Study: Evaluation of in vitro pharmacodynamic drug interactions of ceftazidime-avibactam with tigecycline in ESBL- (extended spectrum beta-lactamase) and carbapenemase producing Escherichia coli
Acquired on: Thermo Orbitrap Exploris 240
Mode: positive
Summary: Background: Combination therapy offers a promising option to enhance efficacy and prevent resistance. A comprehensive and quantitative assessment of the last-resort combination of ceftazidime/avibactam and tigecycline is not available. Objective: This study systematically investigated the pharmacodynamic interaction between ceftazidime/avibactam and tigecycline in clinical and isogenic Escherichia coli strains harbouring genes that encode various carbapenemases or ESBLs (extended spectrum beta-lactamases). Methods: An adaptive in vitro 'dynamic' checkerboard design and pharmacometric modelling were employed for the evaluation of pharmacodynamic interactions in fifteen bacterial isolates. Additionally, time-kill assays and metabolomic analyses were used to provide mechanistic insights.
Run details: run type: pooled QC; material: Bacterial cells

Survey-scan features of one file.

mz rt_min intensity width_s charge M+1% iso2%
173.1284 14.29 1.2e6 6 1 11 -
428.7354 14.29 5.6e5 11 2 39 -
163.1076 14.30 4.7e6 6 1 6 -
333.1880 14.30 1.2e6 6 1 13 11
318.2134 14.30 1.1e6 6 1 15 -
222.6557 14.30 7.7e5 8 2 18 -
145.0971 14.30 6.9e5 7 - - -
347.1925 14.30 6.0e5 8 1 18 -
104.0705 14.32 1.9e6 20 - - -
261.1557 14.32 1.1e6 6 - - -
84.0806 14.32 1.0e6 19 1 7 -
128.0705 14.32 9.5e5 14 - - -
338.1821 14.33 3.7e6 6 1 16 -
529.7408 14.33 6.0e5 9 2 57 -
258.1448 14.35 1.6e6 6 1 13 -
275.2076 14.35 8.4e5 17 1 23 -
494.3082 14.35 7.6e5 14 1 27 -
285.1654 14.36 2.1e6 7 1 11 -
377.2030 14.36 6.6e5 9 1 18 -
668.9931 14.38 1.1e6 17 3 107 -
570.7852 14.38 8.4e5 10 2 52 -
499.2620 14.38 5.2e5 19 - - -
297.0480 14.39 2.4e6 9 1 10 -
328.0630 14.39 9.9e5 5 - - -
310.1759 14.41 3.1e6 6 1 18 -
190.6181 14.43 2.4e6 6 2 14 -
652.8199 14.43 9.5e5 10 2 85 -
447.2307 14.44 1.2e6 6 1 14 -
100.0756 14.44 9.0e5 547 - - -
699.8511 14.44 7.6e5 12 2 77 -
118.0861 14.46 3.8e6 18 - - -
70.0650 14.46 3.5e6 19 - - -
90.0548 14.46 2.3e6 13 - - -
106.0497 14.46 6.0e5 57 - - -
260.1190 14.46 5.1e5 10 2 26 -
590.8063 14.47 8.4e5 17 2 59 -
391.1934 14.49 2.0e6 9 1 16 -
269.1606 14.49 7.3e5 14 1 17 -
419.2372 14.49 6.5e5 8 1 24 -
360.1987 14.50 2.6e6 6 1 16 -
